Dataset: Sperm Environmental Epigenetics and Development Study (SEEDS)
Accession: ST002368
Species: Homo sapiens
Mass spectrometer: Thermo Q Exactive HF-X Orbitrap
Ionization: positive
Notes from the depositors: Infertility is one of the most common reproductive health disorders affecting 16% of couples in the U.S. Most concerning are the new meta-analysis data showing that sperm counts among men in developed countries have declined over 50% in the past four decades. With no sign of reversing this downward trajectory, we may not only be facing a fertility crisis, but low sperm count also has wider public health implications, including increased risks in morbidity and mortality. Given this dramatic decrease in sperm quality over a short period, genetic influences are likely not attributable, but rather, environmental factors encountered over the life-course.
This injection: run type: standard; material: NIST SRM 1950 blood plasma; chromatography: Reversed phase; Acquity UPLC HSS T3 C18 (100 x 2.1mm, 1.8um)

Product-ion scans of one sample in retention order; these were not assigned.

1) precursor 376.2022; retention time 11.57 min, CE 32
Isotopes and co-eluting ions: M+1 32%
186.0776 12
315.1845 37
331.1843 19
344.1772 51
376.2019 999

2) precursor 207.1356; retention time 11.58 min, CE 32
84.9596 442
90.9483 123
99.0815 245
116.9858 119
128.9567 417
128.9863 130
142.9386 102
145.9646 189
146.9690 604
146.9972 450
157.9667 105
160.9457 313
164.9790 277
165.0074 136
174.9632 99
174.9934 281
175.9823 135
177.9558 126
178.9571 817
179.9578 97
192.9711 883
207.1389 999

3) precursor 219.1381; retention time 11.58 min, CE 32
84.9595 113
99.0804 85
116.9846 85
133.0170 41
141.0004 52
142.9989 92
156.9902 67
158.9951 122
159.1160 94
161.0107 307
170.9990 43
173.0112 269
173.0487 182
175.0015 109
177.0934 69
187.0004 277
189.0108 47
190.9943 158
191.0574 160
201.0474 116
205.0119 999
219.1374 105

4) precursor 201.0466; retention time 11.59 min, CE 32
56.9651 92
84.9598 242
93.9359 39
99.0805 89
100.9911 135
102.9710 26
106.9437 152
108.9593 232
115.0070 50
127.0066 37
136.9541 108
145.0183 32
154.9647 247
155.0380 191
159.0137 96
166.0779 75
172.9777 25
173.0488 999
183.0350 31
187.0658 25
191.0592 213
201.0432 364

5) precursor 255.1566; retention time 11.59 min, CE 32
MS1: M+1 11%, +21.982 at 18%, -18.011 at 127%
80.9479 131
84.9594 805
139.0731 442
143.0868 197
145.1026 190
147.1156 137
159.1162 150
196.9201 409
211.0286 157
212.9461 171
213.0117 218
214.9246 152
222.9944 192
223.0628 245
223.1313 999
225.0434 245
226.9233 119
227.0235 309
237.1487 395
240.9384 608
241.0395 380
241.9551 178

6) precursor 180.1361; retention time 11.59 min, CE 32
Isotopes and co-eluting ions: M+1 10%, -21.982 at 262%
53.9392 26
69.9343 24
70.9423 58
84.9597 999
87.9446 57
88.9522 82
100.9526 94
102.9688 105
103.9399 24
116.9864 177
117.9553 54
121.0080 35
127.9564 38
134.9761 21
134.9971 46
145.9677 49
149.0236 37
163.0384 24
180.1371 153

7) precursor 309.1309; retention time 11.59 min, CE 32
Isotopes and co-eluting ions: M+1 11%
72.9369 5
190.8734 9
206.8666 5
208.8839 17
218.8678 6
236.8777 9
262.8932 9
309.1304 999

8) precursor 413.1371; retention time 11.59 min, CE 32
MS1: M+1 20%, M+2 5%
142.9387 999
301.1398 29
413.1379 29

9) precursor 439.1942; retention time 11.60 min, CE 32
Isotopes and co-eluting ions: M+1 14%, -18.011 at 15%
56.9650 109
136.9216 212
154.9320 184
172.9429 102
199.0210 62
217.0322 107
245.1520 72
253.1947 21
309.1508 58
325.1475 31
327.1626 371
345.1745 283
363.1819 102
407.1202 446
407.2422 25
425.1303 999
426.1244 20

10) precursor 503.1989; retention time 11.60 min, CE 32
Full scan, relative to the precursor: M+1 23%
136.9214 268
154.9321 267
172.9429 184
186.9593 80
190.9547 52
204.9692 65
253.1946 52
271.2054 95
302.7952 37
327.1612 243
345.1733 164
363.1840 66
374.2733 30
407.1187 331
425.1308 970
439.1451 67
443.1412 999
457.1541 52
475.1671 49

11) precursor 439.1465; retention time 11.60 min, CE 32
56.9651 94
136.9218 199
154.9327 187
172.9425 109
190.9551 29
199.0226 54
217.0325 91
245.1500 51
253.1931 21
309.1515 54
327.1630 391
345.0845 20
345.1740 302
363.1850 108
407.1187 396
425.1305 999

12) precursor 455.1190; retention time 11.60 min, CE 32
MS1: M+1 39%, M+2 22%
121.1016 22
145.1012 31
157.1014 27
171.1168 26
213.1637 30
253.1948 134
271.2057 45
279.1331 25
293.1867 26
310.0997 31
311.1866 34
323.1086 40
325.1250 56
343.1357 999
357.1484 38
361.1460 134
375.1627 22
391.1476 67
409.1537 50
423.0898 257
427.1643 112
441.0971 157

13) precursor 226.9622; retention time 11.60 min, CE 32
69.0449 93
84.9596 999
90.9766 157
95.0850 74
134.9589 205
159.0116 102
166.9647 73
180.9651 101
182.9902 130
185.1325 76
194.9349 74
195.0992 548
209.1138 351
209.1540 256
210.1848 126
212.9456 887
212.9961 82

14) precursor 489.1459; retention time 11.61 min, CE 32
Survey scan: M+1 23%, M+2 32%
136.9227 84
154.9333 136
236.8722 67
253.0543 88
253.1915 124
267.0718 77
271.2034 99
283.0635 87
285.0782 118
301.0723 80
312.1033 258
317.0679 144
323.0964 142
325.1100 384
327.1236 953
345.1351 859
363.1497 97
407.1186 111
425.1250 398
443.1096 999
457.1211 81
461.1164 490

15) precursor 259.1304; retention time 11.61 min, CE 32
84.9597 591
139.0736 100
146.9679 108
164.8980 102
167.9155 111
168.9249 530
183.9119 146
185.9276 458
186.9358 242
194.9352 92
203.9377 639
212.8729 95
212.9457 999
213.9605 544
218.8669 350
227.0496 123
227.9761 111
230.9570 393
231.9697 467
244.9303 235
245.0529 284
259.1271 569

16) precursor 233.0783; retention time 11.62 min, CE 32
56.9652 55
84.9599 197
99.0805 117
100.9910 99
115.0069 29
127.0077 29
145.0177 28
155.0381 291
156.9905 42
171.0067 70
173.0139 32
173.0488 821
175.0003 46
183.0333 74
187.0017 57
189.0177 109
191.0596 155
201.0453 999
205.0114 181
219.0209 347
219.0646 39
233.0744 98

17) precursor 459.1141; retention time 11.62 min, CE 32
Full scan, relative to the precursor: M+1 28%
283.1687 842
327.1052 375
329.1207 803
347.1301 999
427.1165 265
445.1098 388

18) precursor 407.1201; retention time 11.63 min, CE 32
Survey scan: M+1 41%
327.1640 702
345.1801 234
363.1855 252
407.1209 999

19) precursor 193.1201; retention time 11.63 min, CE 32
56.9423 59
56.9650 99
72.9373 195
84.9598 999
90.9478 119
102.9489 54
102.9702 63
104.9635 92
115.0066 148
116.9624 203
118.9426 60
128.9566 97
132.9577 313
133.0171 312
146.9676 244
150.9680 86
151.0279 67
160.9526 144
161.0121 914
164.9785 126
178.9649 151
179.0230 366

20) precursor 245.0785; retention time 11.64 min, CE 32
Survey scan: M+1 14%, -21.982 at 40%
84.9596 380
151.9231 159
183.9128 999
199.0204 152
199.9430 337
201.0235 248
201.9213 243
202.8742 162
203.8809 269
203.9363 172
212.9454 222
213.0412 192
213.9591 237
217.0322 299
217.9528 445
218.8688 496
220.8829 494
230.9185 148
230.9892 152
231.0426 457
231.9695 252
245.0805 798

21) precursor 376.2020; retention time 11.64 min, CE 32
56.7812 36
78.5850 36
139.6988 45
344.1839 53
376.2023 999

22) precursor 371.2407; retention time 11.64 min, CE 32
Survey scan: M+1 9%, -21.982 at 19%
55.9088 12
100.9358 15
302.7887 12
322.9572 19
349.4030 14
351.2618 13
371.2415 999

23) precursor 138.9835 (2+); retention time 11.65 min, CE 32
66.6027 999
195.2040 860

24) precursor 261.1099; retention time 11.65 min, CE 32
84.9596 400
135.0131 999
153.0250 609
168.9243 357
169.9260 455
173.0514 352
173.8068 185
185.9303 219
186.9322 460
201.0461 404
203.9390 293
204.9400 483
214.9625 623
218.8728 238
220.8813 251
232.9745 419
247.0495 448
248.9016 235

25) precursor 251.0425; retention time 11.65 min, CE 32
84.9591 353
98.9833 366
142.9995 147
155.0724 154
161.0094 469
163.1097 276
173.0128 748
174.9538 131
188.9681 668
191.0190 153
191.0586 190
191.1056 837
205.0097 167
205.1203 177
206.9800 999
209.1149 435
218.9773 576
219.0168 325
223.0640 222
236.9896 729

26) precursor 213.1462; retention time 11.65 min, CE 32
84.9596 72
88.0758 167
104.9637 34
106.9798 69
120.9588 35
128.9556 37
134.9753 82
136.9909 29
146.9680 50
159.0144 50
160.9831 45
164.9979 40
168.9746 83
178.9951 38
180.9810 57
182.9892 27
183.9115 205
198.9898 151
199.0639 50
201.9231 84
203.9398 40
213.1486 999

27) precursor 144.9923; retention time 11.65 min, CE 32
84.9597 999
98.9870 65
99.0443 24
100.9581 41
102.9705 92
116.9979 47

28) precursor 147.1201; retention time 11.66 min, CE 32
72.9371 414
84.9384 297
84.9593 336
90.9475 319
91.0546 487
100.9528 268
102.9479 355
104.9630 449
105.0715 999
116.9633 417
119.0855 827
132.9585 839
132.9795 311

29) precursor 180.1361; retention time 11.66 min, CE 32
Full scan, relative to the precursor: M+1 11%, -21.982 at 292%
69.9335 20
70.9421 65
84.9598 999
87.9447 63
88.9525 80
100.9522 119
102.9695 141
116.9866 160
117.9560 57
127.9570 42
134.9968 45
135.9655 24
145.9677 66
147.9653 28
149.0239 47
154.0585 23
180.1370 51

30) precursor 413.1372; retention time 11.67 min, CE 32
142.9387 999
171.0043 94
189.0157 153
301.1400 488

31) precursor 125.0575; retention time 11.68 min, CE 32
55.0546 49
61.9280 45
62.9357 96
78.9973 54
81.0706 39
92.9018 646
92.9490 103
93.0129 219
95.9331 72
96.9418 51
97.0079 121
97.0644 48
97.0775 49
104.9480 54
107.0286 45
107.0866 52
108.0433 38
108.9412 476
110.9132 77
110.9569 305
111.0234 999
125.0583 126

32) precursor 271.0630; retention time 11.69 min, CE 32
84.9599 831
97.0658 171
197.1319 302
200.9178 239
212.9454 223
213.1642 293
216.8768 244
218.8881 200
224.9653 265
239.1618 214
253.1964 479
257.0416 339
257.1073 999
271.0651 461

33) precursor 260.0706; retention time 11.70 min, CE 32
55.9346 158
72.9372 60
90.9484 51
125.0968 86
167.9173 226
168.9249 750
182.9411 64
183.9124 183
185.9280 684
186.9357 291
196.9218 70
197.9283 85
203.9388 875
204.9438 62
213.9592 999
218.0773 70
219.8745 104
227.9328 51
227.9817 135
231.9702 530
245.9867 67
246.0574 62

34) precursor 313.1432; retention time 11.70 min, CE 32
80.9485 39
84.9597 49
85.1011 31
91.0543 363
149.0228 174
220.8818 32
265.0200 43
266.8754 47
266.9983 59
281.0517 206
283.0309 123
296.9534 61
297.0456 43
299.0618 999

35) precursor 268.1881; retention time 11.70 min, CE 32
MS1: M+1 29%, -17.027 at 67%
58.0552 41
80.9486 40
84.9595 62
90.9777 46
222.8984 87
236.1615 46
240.9072 57
247.2834 36
253.9216 62
254.9133 44
268.1863 999

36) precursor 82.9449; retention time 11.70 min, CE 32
55.0546 999
56.0499 342
82.9447 149

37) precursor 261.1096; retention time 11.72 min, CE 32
54.9057 150
55.0545 254
84.9602 509
115.0069 163
116.9848 160
125.0972 999
133.0180 361
135.0126 752
153.0252 549
168.9255 464
169.9276 316
173.0507 272
186.9307 290
201.0450 415
203.9399 235
204.9395 456
214.9620 664
220.8845 240
222.1315 166
232.8807 171
232.9732 352
247.0563 188

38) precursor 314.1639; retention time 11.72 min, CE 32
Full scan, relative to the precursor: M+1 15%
256.1564 27
264.1266 61
282.1377 654
300.0656 48
300.1479 999
314.1624 71

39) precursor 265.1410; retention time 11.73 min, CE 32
72.9363 228
84.9596 795
96.9375 209
146.9743 294
176.9014 313
188.9660 202
194.9110 290
202.9853 559
206.8709 256
208.8851 281
219.8946 265
220.9973 999
224.8758 223
227.9511 432
232.9960 498
237.9084 675
250.8980 281
251.0053 664
251.9222 293

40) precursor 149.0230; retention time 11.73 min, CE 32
84.9598 999
100.9469 103
125.4918 90
149.0243 481

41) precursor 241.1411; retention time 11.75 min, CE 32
81.0703 36
84.9596 21
95.0857 31
99.0804 23
105.0336 48
121.1017 20
181.0862 999
181.1783 26
182.9415 27
183.9123 161
201.9214 58
223.0969 157
227.0297 21
227.1732 28
227.9372 41
229.0026 29
241.1390 251

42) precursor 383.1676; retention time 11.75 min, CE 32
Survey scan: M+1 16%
95.1319 370
121.0618 652
123.0416 649
137.0581 999
358.3932 424

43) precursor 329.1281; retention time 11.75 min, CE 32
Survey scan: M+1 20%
72.9368 136
98.9842 653
182.9954 239
201.0074 168
235.0651 204
253.0809 999
282.9340 194
295.0879 290
297.0534 375
297.1162 514
315.1165 348
329.1270 259

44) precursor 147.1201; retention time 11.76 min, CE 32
56.9426 256
72.9370 448
84.9599 316
90.9479 248
100.9528 344
102.9482 385
104.9634 423
105.0718 728
116.9641 313
119.0866 645
132.9586 918
147.1167 999

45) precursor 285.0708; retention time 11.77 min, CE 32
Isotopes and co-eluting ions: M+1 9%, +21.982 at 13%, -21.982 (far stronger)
84.9597 103
140.9845 41
154.9999 29
182.9958 107
201.0041 67
238.8714 36
241.0812 999
253.0354 90
253.0778 65
256.8836 50
258.8760 30
271.0451 57
285.0698 656

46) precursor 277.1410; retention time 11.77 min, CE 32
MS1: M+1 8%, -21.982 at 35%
55.9342 17
72.9365 30
84.9590 28
90.9472 11
105.0326 20
190.8707 25
203.0850 47
205.1006 16
206.8671 15
207.8730 15
208.8835 67
218.8667 20
219.0739 13
231.0809 56
235.1690 40
236.8769 22
245.0560 15
249.0995 12
259.0750 52
262.9252 27
263.0674 38
277.1378 999

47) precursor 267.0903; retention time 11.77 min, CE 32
56.9651 87
167.0360 26
181.0535 87
185.0473 22
199.0659 43
209.0811 31
235.0626 151
235.1275 304
249.1460 99
253.0747 999
253.1282 22

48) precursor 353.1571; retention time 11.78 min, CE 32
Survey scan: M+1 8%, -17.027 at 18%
82.0066 7
88.2833 10
88.2939 11
353.1560 999

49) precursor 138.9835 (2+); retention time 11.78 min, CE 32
54.2744 768
54.7869 840
75.3168 911
84.2389 826
129.6460 999

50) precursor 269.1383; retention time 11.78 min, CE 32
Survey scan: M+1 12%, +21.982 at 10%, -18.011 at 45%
56.9648 27
84.9597 65
90.0505 26
130.9995 30
139.0726 41
173.0101 73
173.0466 63
174.9927 40
175.0421 39
183.9118 32
185.0108 34
189.0049 29
195.1019 999
210.9353 76
222.8996 77
223.0627 35
237.1156 118
240.9100 47
241.0748 68
251.0941 32
255.0756 41
255.1306 46

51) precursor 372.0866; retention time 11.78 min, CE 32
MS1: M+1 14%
55.9348 703
72.9374 298
80.9472 250
90.9484 289
124.1565 178
151.1129 269
187.0059 301
210.0337 247
228.0432 208
238.0645 999
245.0098 601
280.0171 217
337.9921 206
340.0584 790
358.0747 414

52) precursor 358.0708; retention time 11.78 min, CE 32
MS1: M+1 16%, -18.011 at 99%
95.0640 273
222.0333 999
224.0500 361
225.0248 413
252.0228 332
254.0773 936
272.0888 316
298.0668 517
311.8895 663
329.9005 424

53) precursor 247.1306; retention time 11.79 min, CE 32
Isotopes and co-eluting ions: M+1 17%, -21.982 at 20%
84.9600 122
158.9279 55
171.0052 49
182.9416 30
183.9129 82
184.9114 130
186.9269 38
189.0166 82
200.9467 57
201.0177 62
202.9231 44
203.0331 48
204.9345 48
214.9186 45
214.9614 40
215.0312 33
218.9550 64
219.0268 139
232.9291 109
232.9749 30
233.0402 128
247.1305 999

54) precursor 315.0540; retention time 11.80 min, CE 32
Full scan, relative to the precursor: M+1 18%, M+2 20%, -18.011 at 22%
56.9651 288
70.9806 260
71.9522 41
72.9596 84
84.9598 268
185.0980 52
239.0376 49
241.0555 152
242.0258 73
243.0318 28
256.0045 39
257.0495 108
259.0734 90
260.0377 131
269.1075 28
274.0560 32
275.0598 27
277.0367 47
287.0600 63
301.0631 39
305.0696 895
315.0543 999

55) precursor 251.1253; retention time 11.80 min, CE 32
56.9651 219
84.9595 434
98.9844 212
99.0808 162
149.0217 110
158.9924 151
161.0105 355
167.0797 108
173.0107 607
188.9686 481
192.9646 154
206.9810 765
213.0803 216
218.9802 311
219.0553 184
219.1555 160
220.9925 130
223.0184 120
223.0646 701
236.9912 588
241.0754 611
251.1282 999

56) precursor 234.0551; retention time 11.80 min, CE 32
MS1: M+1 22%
55.9348 247
72.9371 322
84.9595 357
90.9478 291
99.0440 150
102.9468 143
128.9639 192
142.9795 300
145.0494 999
156.0412 229
158.9730 153
165.9912 204
172.9898 201
173.0488 237
174.0524 541
186.0976 200
188.1042 240
202.0485 983
219.9720 133
220.0278 364

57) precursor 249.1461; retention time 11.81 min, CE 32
58.9607 418
76.9703 344
84.9599 235
90.9866 260
99.0806 233
152.9462 192
156.8910 201
158.0724 232
170.9579 426
174.9005 406
186.0986 520
188.9687 885
189.0196 280
192.9102 192
202.8956 813
202.9831 675
206.9787 424
217.0140 145
220.9070 999
220.9928 319
232.1055 384
238.9146 150

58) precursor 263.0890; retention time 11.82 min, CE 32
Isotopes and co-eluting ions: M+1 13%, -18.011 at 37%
57.0004 191
84.9597 999
174.9006 974
185.0960 407
190.8722 425
192.9101 354
208.8847 567
220.9074 254
234.9915 370
248.0002 511
248.9024 964

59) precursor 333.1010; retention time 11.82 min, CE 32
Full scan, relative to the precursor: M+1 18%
56.9651 224
70.9805 164
72.9600 65
184.0891 57
185.0963 480
218.8688 55
233.0110 66
241.0567 86
243.0322 49
257.0500 81
259.0220 308
260.0381 101
261.0408 275
275.0668 140
287.0143 46
287.0687 57
289.0400 47
305.0753 999
307.0471 147
315.0548 301
319.0916 87
323.0808 553

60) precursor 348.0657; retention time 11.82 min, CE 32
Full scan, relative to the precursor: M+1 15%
56.9650 67
70.9800 37
84.9600 49
154.0786 24
169.0629 22
171.0799 112
184.0883 699
184.1191 21
185.0962 391
186.1040 999
246.0010 28
272.0521 26
288.0594 23
302.0349 64
306.0727 150
315.0492 25
316.0571 416
324.0831 87
333.8572 47
334.0648 84

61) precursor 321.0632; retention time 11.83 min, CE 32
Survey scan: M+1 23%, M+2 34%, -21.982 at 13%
170.0740 34
171.0805 29
184.0882 73
185.0963 999
186.0992 41
206.8894 21
233.0110 49
243.0340 28
247.9959 24
259.0261 289
261.0279 28
275.0198 29
287.0219 105
289.0368 42
305.0319 306
307.0471 349
319.0162 55

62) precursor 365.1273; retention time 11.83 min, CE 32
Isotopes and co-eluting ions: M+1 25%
56.9654 118
70.9803 80
185.0961 230
202.8740 56
218.8673 79
220.8803 41
241.0583 33
242.0225 29
256.0038 44
257.0516 28
260.0385 50
269.0466 27
287.0603 80
305.0700 999
318.9216 34
319.0844 124
323.0804 507
336.9316 183
337.0933 56

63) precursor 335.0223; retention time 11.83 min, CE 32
185.0948 999
186.0990 143
216.8706 164
234.9998 180
261.0202 727
263.0386 656
275.0641 229
289.0112 227
303.1412 167
307.0213 646
309.0433 224
321.0210 242
